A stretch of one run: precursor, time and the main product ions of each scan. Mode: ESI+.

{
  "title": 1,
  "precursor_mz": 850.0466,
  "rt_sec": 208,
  "x": [147.952,239.125,323.120,349.114,350.188,449.961,451.999,583.897,621.278,675.984,678.354,807.865,808.014,809.025],
  "h": [11,9,10,15,9,9,13,10,9,31,9,13,100,17]
}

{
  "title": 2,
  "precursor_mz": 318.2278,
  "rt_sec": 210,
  "x": [97.100,100.082,107.034,107.052,147.089,150.064,151.074,189.107,196.135,214.145,215.138,282.143,299.179,318.226],
  "h": [22,14,18,39,15,22,26,18,100,68,22,13,14,18]
}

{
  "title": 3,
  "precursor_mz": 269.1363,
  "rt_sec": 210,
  "x": [119.084,126.053,140.120,149.089,154.124,161.105,177.142,213.081,218.775,249.149,253.065,253.179,259.172,267.137],
  "h": [43,64,49,43,37,92,37,48,48,100,46,30,78,34]
}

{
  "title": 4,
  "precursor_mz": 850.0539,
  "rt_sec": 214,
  "x": [247.916,248.922,299.928,346.251,359.939,475.520,549.000,563.961,675.977,676.016,807.913,807.985,808.977,850.054],
  "h": [11,15,17,12,16,11,12,13,13,12,14,100,26,21]
}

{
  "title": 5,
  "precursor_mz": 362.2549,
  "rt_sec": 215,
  "x": [95.082,144.141,163.072,177.009,184.131,185.119,189.100,202.147,272.179,289.188,344.249,345.244,360.198,362.255],
  "h": [18,22,100,18,57,18,29,27,28,21,23,27,22,72]
}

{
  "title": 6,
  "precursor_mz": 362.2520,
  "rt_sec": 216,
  "x": [105.035,140.989,144.104,145.117,151.075,161.106,163.076,164.083,168.113,184.111,197.083,241.106,335.141,344.224],
  "h": [23,21,21,23,39,20,100,31,20,24,23,19,24,39]
}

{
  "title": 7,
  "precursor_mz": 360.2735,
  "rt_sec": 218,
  "x": [105.039,153.102,163.078,164.074,172.149,174.117,174.148,175.150,181.082,246.140,306.214,342.197,342.282,344.214],
  "h": [34,10,100,11,11,15,13,12,10,13,10,11,12,11]
}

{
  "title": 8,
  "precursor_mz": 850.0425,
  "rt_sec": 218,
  "x": [192.086,202.149,222.143,245.935,247.047,303.071,317.150,334.180,344.198,675.939,675.985,688.312,808.009,809.002],
  "h": [7,7,8,10,6,9,6,7,7,9,14,7,100,18]
}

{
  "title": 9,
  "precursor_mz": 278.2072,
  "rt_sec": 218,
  "x": [159.114,161.137,165.125,181.094,205.085,227.137,238.093,260.204,261.199,278.211],
  "h": [9,10,13,11,4,7,10,58,7,100]
}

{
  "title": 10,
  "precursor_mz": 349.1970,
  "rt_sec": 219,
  "x": [189.137,195.143,197.069,207.081,208.150,219.129,237.130,245.120,273.151,289.168,299.706,313.206,332.184,347.266],
  "h": [65,42,54,43,54,43,56,53,46,48,58,44,43,100]
}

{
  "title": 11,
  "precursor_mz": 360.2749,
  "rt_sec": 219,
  "x": [144.140,163.076,164.077,173.125,174.112,196.131,214.148,224.122,246.174,293.213,300.259,308.222,315.228,360.271],
  "h": [36,95,29,15,21,14,16,14,35,15,17,15,20,100]
}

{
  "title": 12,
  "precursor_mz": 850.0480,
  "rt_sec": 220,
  "x": [249.907,351.175,447.201,470.950,474.211,503.201,563.980,567.199,625.342,675.985,807.861,808.008,809.000,850.049],
  "h": [8,8,8,8,7,8,10,9,9,18,16,100,22,31]
}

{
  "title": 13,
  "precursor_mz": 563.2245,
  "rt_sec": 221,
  "x": [163.077,249.103,277.226,335.178,337.106,337.164,338.109,339.060,351.070,365.131,381.122,393.250,441.210,504.236],
  "h": [2,18,2,4,100,3,12,2,2,3,2,2,2,2]
}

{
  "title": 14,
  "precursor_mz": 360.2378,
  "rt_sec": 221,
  "x": [97.057,100.034,105.036,135.088,135.125,144.141,163.076,163.117,164.060,164.088,242.119,299.192,342.175,360.235],
  "h": [29,25,36,28,26,25,100,26,31,29,29,30,36,46]
}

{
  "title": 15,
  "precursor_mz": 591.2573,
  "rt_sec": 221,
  "x": [249.094,264.156,280.107,283.092,290.078,297.069,337.095,365.133,365.188,366.107,366.138,367.146,383.339,536.294],
  "h": [6,7,7,6,6,5,8,100,7,13,20,9,6,6]
}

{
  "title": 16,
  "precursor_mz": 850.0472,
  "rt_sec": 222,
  "x": [233.077,236.949,257.076,319.935,370.138,409.109,452.960,454.191,563.963,675.988,808.001,808.774,809.004,850.059],
  "h": [9,10,12,13,9,9,9,9,19,25,100,9,15,59]
}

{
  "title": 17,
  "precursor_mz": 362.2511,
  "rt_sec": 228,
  "x": [101.097,158.111,160.127,163.075,166.125,167.072,167.102,197.053,202.147,227.116,244.138,258.207,273.190,360.225],
  "h": [26,22,21,100,20,24,21,22,21,21,56,29,29,25]
}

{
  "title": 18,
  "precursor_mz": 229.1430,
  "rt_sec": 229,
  "x": [147.122,149.092,165.084,165.132,176.107,193.111,201.042,211.056,211.101,212.103,213.141,215.033,227.085,229.141],
  "h": [8,6,9,15,6,7,9,9,9,7,7,7,8,100]
}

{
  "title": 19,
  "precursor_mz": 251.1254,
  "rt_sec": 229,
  "x": [91.052,160.995,232.147,234.110,247.076,251.127],
  "h": [10,2,8,12,7,100]
}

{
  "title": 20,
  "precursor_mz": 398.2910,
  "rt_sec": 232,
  "x": [84.947,121.070,203.101,227.126,229.111,275.170,284.179,285.186,293.214,320.143,342.188,353.219,396.273,398.292],
  "h": [9,10,9,8,8,9,15,9,9,8,7,9,9,100]
}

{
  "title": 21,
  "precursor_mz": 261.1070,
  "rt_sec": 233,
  "x": [94.068,123.082,124.136,191.148,199.133,231.018,243.211],
  "h": [90,93,26,78,100,57,74]
}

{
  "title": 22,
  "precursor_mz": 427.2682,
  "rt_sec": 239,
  "x": [99.081,167.049,173.094,222.013,257.160,271.115,282.091,284.178,313.098,418.281,425.171,425.211,425.265,427.271],
  "h": [7,7,12,8,7,7,7,7,7,7,9,13,14,100]
}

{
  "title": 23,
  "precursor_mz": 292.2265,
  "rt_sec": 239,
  "x": [147.078,153.137,157.104,161.075,162.983,166.092,171.103,181.116,235.152,247.195,272.205,274.216,275.157,275.191],
  "h": [68,93,70,61,96,92,61,80,60,68,74,100,69,69]
}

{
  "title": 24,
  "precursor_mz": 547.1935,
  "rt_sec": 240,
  "x": [136.104,145.099,233.079,239.163,276.163,321.155,337.019,337.107,338.112,361.089,368.249,511.324,545.210,545.264],
  "h": [8,7,9,8,6,8,9,100,29,6,7,6,9,7]
}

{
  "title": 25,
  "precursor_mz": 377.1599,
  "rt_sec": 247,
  "x": [149.058,160.993,191.059,197.012,201.150,215.023,230.143,258.085,295.080,313.105,338.184,343.206,375.146,375.203],
  "h": [27,35,30,25,26,65,31,81,100,27,25,31,41,26]
}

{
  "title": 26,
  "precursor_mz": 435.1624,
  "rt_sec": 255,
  "x": [105.064,111.075,228.123,232.136,235.126,250.138,268.203,317.108,318.137,327.193,377.150,415.220,433.250,435.164],
  "h": [7,6,6,6,13,7,6,6,6,6,14,7,12,100]
}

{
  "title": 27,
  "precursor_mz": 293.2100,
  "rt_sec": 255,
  "x": [111.047,126.109,149.129,163.101,175.116,179.043,191.155,229.186,231.169,239.174,275.175,275.197,276.194,277.207],
  "h": [27,24,22,26,45,25,32,25,27,24,46,100,30,27]
}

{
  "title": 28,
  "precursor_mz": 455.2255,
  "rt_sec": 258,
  "x": [177.152,181.113,191.117,199.046,231.208,241.149,245.138,246.151,351.132,364.169,422.308,437.259,453.065,455.220],
  "h": [16,16,16,17,16,19,18,16,17,16,20,24,16,100]
}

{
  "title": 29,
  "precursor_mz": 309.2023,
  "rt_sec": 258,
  "x": [97.059,109.060,111.081,123.085,139.110,153.127,161.122,167.076,192.144,193.115,225.063,275.208,293.135,293.216],
  "h": [38,28,55,45,40,35,31,29,28,26,25,90,27,100]
}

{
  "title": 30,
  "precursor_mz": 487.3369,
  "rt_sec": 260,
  "x": [102.057,105.034,130.023,148.063,173.085,247.242,469.155,471.258,484.353,484.381,485.190,485.243,485.325,485.378],
  "h": [45,42,62,92,42,44,42,39,62,100,56,53,58,57]
}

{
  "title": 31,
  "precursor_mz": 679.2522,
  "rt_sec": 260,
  "x": [184.177,337.102,338.078,338.108,351.213,363.189,363.208,365.086,365.136,366.134,367.147,367.181,369.230,640.019],
  "h": [4,61,4,11,11,4,4,15,100,15,7,6,4,4]
}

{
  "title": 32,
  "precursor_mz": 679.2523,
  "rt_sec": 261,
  "x": [295.228,337.102,338.076,338.111,349.192,351.220,353.227,363.223,365.091,365.135,366.144,367.130,367.212,368.197],
  "h": [6,83,10,14,8,11,8,7,21,100,20,7,9,7]
}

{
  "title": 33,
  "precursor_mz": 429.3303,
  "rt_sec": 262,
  "x": [123.080,130.028,135.118,148.058,173.058,175.093,285.096,295.224,366.302,380.194,392.304,427.221,427.251,429.327],
  "h": [10,9,10,14,9,9,13,12,9,9,10,17,13,100]
}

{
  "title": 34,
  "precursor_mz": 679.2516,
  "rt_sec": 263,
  "x": [203.129,261.104,335.236,337.103,338.083,338.114,351.212,352.207,352.234,353.223,365.131,366.133,367.206,677.386],
  "h": [5,7,5,61,7,9,29,6,6,13,100,42,10,7]
}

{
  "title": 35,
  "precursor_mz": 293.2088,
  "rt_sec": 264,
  "x": [95.045,119.089,125.092,159.085,161.130,163.103,167.091,170.128,174.097,175.095,187.071,275.198,277.214,293.208],
  "h": [13,12,11,15,18,19,10,15,11,11,13,24,40,100]
}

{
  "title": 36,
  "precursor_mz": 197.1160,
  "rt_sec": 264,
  "x": [96.092,99.064,143.085,149.112,161.099,161.128,163.140,179.105,180.100,194.131,197.115],
  "h": [13,11,13,12,10,7,12,13,5,17,100]
}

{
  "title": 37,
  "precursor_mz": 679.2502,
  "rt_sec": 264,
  "x": [312.212,333.163,337.101,338.107,349.195,351.210,352.214,353.230,364.178,365.059,365.135,365.199,366.134,367.179],
  "h": [5,4,44,10,18,72,14,19,4,7,100,5,27,8]
}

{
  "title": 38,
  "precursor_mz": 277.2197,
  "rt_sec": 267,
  "x": [91.054,95.086,121.101,133.101,150.137,161.129,163.144,165.127,233.129,241.165,243.153,248.154,259.201,261.226],
  "h": [76,52,45,100,46,50,33,41,68,45,45,44,44,37]
}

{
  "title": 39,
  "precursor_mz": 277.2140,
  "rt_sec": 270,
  "x": [105.063,117.072,149.120,162.097,171.110,178.081,191.081,210.140,233.121,239.003,252.943,259.165,275.157,277.213],
  "h": [14,15,14,17,11,15,11,15,11,12,13,19,12,100]
}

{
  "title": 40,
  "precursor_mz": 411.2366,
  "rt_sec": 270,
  "x": [100.109,161.084,209.120,240.193,246.191,258.045,261.188,277.219,311.166,393.273,394.260,409.197,409.286,411.235],
  "h": [29,26,26,53,26,28,26,25,26,42,26,32,33,100]
}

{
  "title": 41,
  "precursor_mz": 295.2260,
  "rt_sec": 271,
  "x": [95.088,97.063,107.089,165.127,175.137,187.152,238.153,259.198,260.175,275.201,277.176,277.217,279.234,293.216],
  "h": [25,45,41,30,25,24,25,26,25,36,24,100,39,44]
}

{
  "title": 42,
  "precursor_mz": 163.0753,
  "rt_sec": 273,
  "x": [98.989,105.033,163.073],
  "h": [6,44,100]
}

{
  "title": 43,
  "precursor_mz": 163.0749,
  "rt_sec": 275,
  "x": [105.032,163.076],
  "h": [54,100]
}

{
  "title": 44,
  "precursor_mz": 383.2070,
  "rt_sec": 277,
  "x": [85.031,109.035,171.112,181.080,183.102,259.188,261.044,267.118,295.224,381.059,381.089,381.154,381.199,383.203],
  "h": [41,33,42,38,42,30,28,31,31,32,46,34,96,100]
}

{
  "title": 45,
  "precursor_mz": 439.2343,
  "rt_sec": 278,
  "x": [95.084,101.046,113.070,139.116,167.066,255.131,326.265,330.125,377.216,399.779,421.268,437.246,437.302,439.231],
  "h": [10,10,9,12,9,9,9,11,14,10,11,26,24,100]
}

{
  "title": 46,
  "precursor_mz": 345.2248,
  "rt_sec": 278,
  "x": [105.033,106.037,111.115,121.097,125.099,157.102,163.040,163.075,164.075,177.072,307.206,309.177,325.203,343.242],
  "h": [15,11,6,8,10,6,10,100,20,6,6,7,6,6]
}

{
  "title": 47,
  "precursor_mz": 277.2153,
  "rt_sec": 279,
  "x": [91.062,95.081,107.081,109.103,121.097,169.078,174.110,175.099,175.147,180.053,189.126,221.186,259.197,275.208],
  "h": [66,60,100,48,44,47,45,48,55,53,49,48,77,51]
}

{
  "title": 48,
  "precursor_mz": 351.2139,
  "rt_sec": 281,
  "x": [123.103,161.136,165.082,181.122,205.125,205.196,251.163,291.153,307.166,317.194,335.216,349.154,349.200,351.212],
  "h": [10,16,9,9,11,9,10,16,10,10,10,15,37,100]
}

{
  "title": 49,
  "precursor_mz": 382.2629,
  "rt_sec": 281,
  "x": [88.076,102.057,126.085,130.051,133.077,148.062,193.119,210.193,211.191,217.199,235.204,283.177,380.201,382.259],
  "h": [23,43,25,100,21,83,22,29,23,33,42,29,21,88]
}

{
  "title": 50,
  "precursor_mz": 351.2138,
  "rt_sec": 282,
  "x": [95.084,109.107,161.136,177.122,195.094,216.033,235.136,251.213,295.132,304.243,333.207,349.196,349.259,351.211],
  "h": [9,6,14,6,7,7,9,9,7,6,12,25,7,100]
}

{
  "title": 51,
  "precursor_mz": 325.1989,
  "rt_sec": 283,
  "x": [137.096,155.106,179.116,180.093,189.087,205.121,245.063,278.185,291.184,306.200,307.181,308.195,309.209,325.196],
  "h": [68,37,58,42,40,98,39,56,70,42,84,100,41,75]
}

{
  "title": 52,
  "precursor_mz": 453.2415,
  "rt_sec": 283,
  "x": [93.077,107.045,218.160,231.158,233.079,237.113,259.210,307.260,436.339,437.327,451.181,451.233,451.278,453.245],
  "h": [24,23,22,24,38,29,21,23,22,25,22,65,100,61]
}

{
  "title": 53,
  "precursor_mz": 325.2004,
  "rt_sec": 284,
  "x": [93.074,97.104,113.099,121.030,137.097,163.106,201.070,216.189,289.149,289.156,307.181,308.188,308.230,323.187],
  "h": [31,47,34,30,40,44,33,31,33,46,78,38,37,100]
}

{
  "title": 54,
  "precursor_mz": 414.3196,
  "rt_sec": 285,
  "x": [85.017,116.070,125.101,156.063,166.124,218.116,224.192,229.129,279.198,396.231,397.244,398.270,412.301,414.322],
  "h": [8,6,15,9,8,11,7,9,12,17,13,6,33,100]
}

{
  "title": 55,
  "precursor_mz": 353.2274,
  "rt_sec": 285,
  "x": [84.961,148.043,167.093,178.037,180.114,189.121,239.159,291.160,319.203,351.168,351.212,351.273,351.304,353.227],
  "h": [17,17,17,17,17,23,19,26,23,33,92,51,48,100]
}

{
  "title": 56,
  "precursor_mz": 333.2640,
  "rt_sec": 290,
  "x": [141.124,149.060,153.082,169.166,248.180,261.216,279.234,280.238,295.227,297.239,298.236,315.183,317.208,331.187],
  "h": [9,100,9,9,9,14,64,16,11,31,10,10,12,13]
}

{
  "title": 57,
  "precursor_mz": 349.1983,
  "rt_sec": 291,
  "x": [91.053,126.099,159.080,167.189,181.125,186.143,195.102,221.114,223.096,251.207,277.128,295.235,343.190,349.199],
  "h": [11,9,9,10,11,8,10,16,15,9,12,11,8,100]
}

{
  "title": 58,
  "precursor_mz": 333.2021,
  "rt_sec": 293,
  "x": [105.031,149.024,149.061,150.064,151.068,235.090,251.111,251.233,273.172,279.227,280.227,283.118,315.121,333.200],
  "h": [3,3,32,3,2,3,3,2,3,6,3,3,3,100]
}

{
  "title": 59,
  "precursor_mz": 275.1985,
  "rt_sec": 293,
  "x": [93.032,94.039,105.062,107.044,117.071,123.077,133.100,161.135,163.118,235.170,247.090,257.194,259.213,275.197],
  "h": [6,6,6,6,6,5,6,6,6,15,5,8,7,100]
}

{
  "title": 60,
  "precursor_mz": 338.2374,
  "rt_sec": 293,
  "x": [83.042,83.066,109.095,122.074,184.158,208.092,247.087,281.182,286.829,293.172,293.208,303.270,336.221,338.242],
  "h": [22,24,20,19,25,28,19,29,23,27,19,27,30,100]
}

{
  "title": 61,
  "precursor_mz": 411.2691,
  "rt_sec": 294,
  "x": [99.082,191.074,207.106,225.105,226.054,233.191,251.156,277.224,301.076,369.181,392.241,394.163,409.244,411.265],
  "h": [32,33,38,30,31,39,30,39,43,37,29,29,100,81]
}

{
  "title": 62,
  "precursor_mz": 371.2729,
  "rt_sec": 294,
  "x": [93.072,105.033,118.087,133.100,135.095,184.070,197.007,233.129,249.061,281.168,293.174,353.274,355.130,369.228],
  "h": [85,54,60,58,86,64,61,58,56,69,72,80,54,100]
}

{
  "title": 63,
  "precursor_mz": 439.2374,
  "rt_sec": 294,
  "x": [95.049,167.151,226.088,265.182,269.141,293.205,333.204,350.155,353.162,353.187,404.264,422.296,437.241,439.233],
  "h": [32,30,32,35,28,65,28,52,28,40,32,41,65,100]
}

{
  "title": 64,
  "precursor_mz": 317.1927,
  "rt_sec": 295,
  "x": [99.080,105.037,149.034,149.058,150.063,173.100,197.088,219.216,279.201,297.211,298.213,299.221,299.248,301.211],
  "h": [5,5,12,100,17,4,5,7,6,12,5,8,6,4]
}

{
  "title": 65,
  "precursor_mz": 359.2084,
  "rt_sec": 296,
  "x": [99.083,125.037,139.116,162.095,163.073,164.080,190.103,197.115,239.163,293.175,340.219,341.194,343.191,357.188],
  "h": [22,11,11,12,100,15,12,31,13,10,16,29,11,14]
}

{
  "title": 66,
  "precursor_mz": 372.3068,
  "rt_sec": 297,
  "x": [95.089,96.050,113.092,185.110,241.176,244.166,277.218,281.211,335.193,352.265,353.248,355.222,370.261,372.307],
  "h": [18,22,25,18,18,25,22,21,26,21,22,36,20,100]
}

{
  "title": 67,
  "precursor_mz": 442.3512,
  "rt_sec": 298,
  "x": [157.063,172.103,179.046,181.096,190.167,213.166,293.182,298.198,327.158,407.237,440.212,440.248,440.308,442.353],
  "h": [7,7,6,7,6,7,7,7,7,6,8,8,12,100]
}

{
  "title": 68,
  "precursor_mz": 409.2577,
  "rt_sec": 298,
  "x": [109.100,141.024,157.085,159.111,196.155,254.169,349.200,385.171,391.216,407.090,407.214,407.242,407.300,409.256],
  "h": [20,16,17,18,18,17,21,25,17,16,42,71,29,100]
}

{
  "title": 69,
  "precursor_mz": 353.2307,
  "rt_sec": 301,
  "x": [121.070,161.133,189.106,209.121,259.200,289.174,290.219,294.211,315.185,335.194,351.141,351.212,351.251,353.230],
  "h": [11,9,8,13,9,8,12,8,8,11,12,75,24,100]
}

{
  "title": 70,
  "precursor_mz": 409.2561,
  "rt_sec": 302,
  "x": [95.052,99.086,105.029,130.044,164.061,175.148,269.139,279.217,288.218,295.200,311.167,379.189,391.182,407.179],
  "h": [78,77,98,71,72,100,80,65,64,66,63,73,64,66]
}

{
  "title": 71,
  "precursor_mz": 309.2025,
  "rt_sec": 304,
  "x": [95.051,111.043,120.091,189.114,193.125,289.176,291.192,292.198,293.052,293.180,293.212,307.144,307.191,309.198],
  "h": [20,19,18,18,26,18,54,24,21,29,52,30,44,100]
}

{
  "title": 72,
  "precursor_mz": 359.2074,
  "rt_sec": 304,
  "x": [113.082,113.099,121.100,124.090,149.094,163.049,163.074,167.106,168.122,173.105,201.111,341.185,342.298,357.269],
  "h": [21,36,20,16,16,30,100,36,17,18,16,18,14,15]
}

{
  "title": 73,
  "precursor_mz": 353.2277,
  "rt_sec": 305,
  "x": [105.036,153.090,181.087,185.166,193.123,207.107,207.139,265.139,334.236,335.197,351.210,351.277,351.299,353.231],
  "h": [9,7,6,6,8,8,19,8,7,11,31,8,11,100]
}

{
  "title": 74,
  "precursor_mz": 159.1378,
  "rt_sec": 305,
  "x": [89.065,117.046,141.089,159.136],
  "h": [19,14,15,100]
}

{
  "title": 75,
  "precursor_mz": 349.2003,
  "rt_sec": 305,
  "x": [111.076,151.098,189.067,189.088,197.113,209.154,221.116,247.082,275.122,278.230,279.157,296.234,318.190,333.215],
  "h": [58,57,51,69,89,43,53,42,100,68,43,51,43,71]
}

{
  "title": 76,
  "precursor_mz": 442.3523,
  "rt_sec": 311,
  "x": [85.031,89.064,161.061,184.080,233.052,233.079,247.083,295.234,296.240,311.255,424.276,440.278,440.333,442.355],
  "h": [11,11,12,10,11,10,12,11,11,10,19,16,20,100]
}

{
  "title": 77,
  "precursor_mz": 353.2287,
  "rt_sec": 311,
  "x": [154.099,155.109,161.098,171.104,219.143,243.218,277.133,305.161,309.207,335.207,335.234,336.242,351.214,353.225],
  "h": [20,21,20,20,20,22,20,23,32,26,20,28,100,93]
}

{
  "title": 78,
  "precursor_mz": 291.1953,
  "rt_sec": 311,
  "x": [91.052,95.090,107.049,120.075,133.107,135.086,145.104,163.112,167.001,173.116,177.086,197.023,259.089,289.129],
  "h": [62,38,73,100,49,45,37,46,41,53,41,38,37,51]
}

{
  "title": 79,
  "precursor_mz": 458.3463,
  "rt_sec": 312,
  "x": [171.112,209.112,265.175,269.171,284.177,284.214,342.207,343.223,356.241,397.124,409.329,456.299,456.338,458.342],
  "h": [16,13,13,14,11,16,23,16,25,10,11,17,41,100]
}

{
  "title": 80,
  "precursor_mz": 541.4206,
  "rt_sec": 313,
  "x": [95.086,127.069,129.054,191.182,233.085,273.161,293.186,331.182,360.238,371.176,423.338,521.360,539.349,541.418],
  "h": [23,21,27,23,22,21,31,23,22,21,22,26,39,100]
}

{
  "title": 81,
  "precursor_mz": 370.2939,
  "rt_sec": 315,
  "x": [95.087,117.075,121.099,160.086,201.139,222.150,276.199,291.201,296.217,331.185,336.212,368.243,368.266,370.290],
  "h": [31,11,17,13,13,20,21,13,12,13,13,13,14,100]
}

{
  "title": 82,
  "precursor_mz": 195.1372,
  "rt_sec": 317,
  "x": [85.064,94.066,95.068,97.064,99.081,107.080,109.067,121.037,121.067,149.098,149.130,160.100,168.141,177.123],
  "h": [54,52,62,53,49,100,47,53,64,54,73,56,55,64]
}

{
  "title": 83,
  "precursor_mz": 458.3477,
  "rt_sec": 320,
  "x": [111.084,144.063,163.118,185.116,195.167,217.117,284.224,285.055,289.185,310.267,328.212,420.311,456.290,456.333],
  "h": [41,35,33,34,33,42,49,31,32,74,100,33,35,44]
}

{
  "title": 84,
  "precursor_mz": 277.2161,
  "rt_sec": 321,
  "x": [105.029,105.061,123.120,127.084,143.128,149.137,153.135,162.154,165.124,181.120,185.113,218.158,218.197,277.213],
  "h": [12,16,14,17,13,13,12,13,18,14,13,18,15,100]
}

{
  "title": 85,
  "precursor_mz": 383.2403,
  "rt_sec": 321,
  "x": [109.093,159.119,164.103,188.033,193.129,235.171,255.098,255.122,265.256,364.208,365.225,367.246,381.188,383.235],
  "h": [14,15,18,33,18,12,14,19,15,12,24,23,12,100]
}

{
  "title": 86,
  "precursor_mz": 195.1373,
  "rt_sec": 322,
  "x": [81.074,93.055,93.069,95.082,109.099,121.107,149.118,149.139,150.137,159.116,167.075,167.145,177.088,177.130],
  "h": [68,52,100,94,71,57,59,75,45,74,65,51,59,62]
}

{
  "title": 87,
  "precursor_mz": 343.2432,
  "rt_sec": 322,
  "x": [105.033,109.099,155.103,163.077,164.078,189.112,223.208,229.139,230.146,251.196,324.257,325.193,325.240,326.227],
  "h": [14,11,12,100,20,28,12,61,15,23,10,28,67,15]
}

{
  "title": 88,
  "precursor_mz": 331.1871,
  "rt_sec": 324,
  "x": [91.052,93.070,97.103,109.101,111.078,149.060,193.087,197.157,277.157,277.213,293.212,295.230,313.262,331.185],
  "h": [4,4,5,6,6,55,5,4,5,6,4,4,4,100]
}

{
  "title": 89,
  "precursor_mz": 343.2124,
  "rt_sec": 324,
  "x": [105.032,125.094,133.100,151.110,163.073,164.081,173.118,215.084,215.125,227.131,229.143,325.198,326.200,343.208],
  "h": [17,18,8,17,100,14,13,7,31,12,13,23,8,13]
}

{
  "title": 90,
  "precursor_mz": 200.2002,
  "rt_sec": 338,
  "x": [109.064,121.104,135.120,163.149,164.085,181.137,182.166,200.198],
  "h": [23,21,26,33,23,17,19,100]
}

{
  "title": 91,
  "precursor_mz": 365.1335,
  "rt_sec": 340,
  "x": [164.083,173.080,189.114,261.185,273.046,275.179,275.210,287.208,308.145,319.206,363.208,363.246,363.317,365.131],
  "h": [2,3,4,3,2,2,2,2,2,3,9,13,2,100]
}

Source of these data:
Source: Homo sapiens
Instrument: maXis
Extract: 80% methanol
Treatment: decomposition of donor body outdoors
Material: skin swab
Method: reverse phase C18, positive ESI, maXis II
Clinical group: deceased
Title: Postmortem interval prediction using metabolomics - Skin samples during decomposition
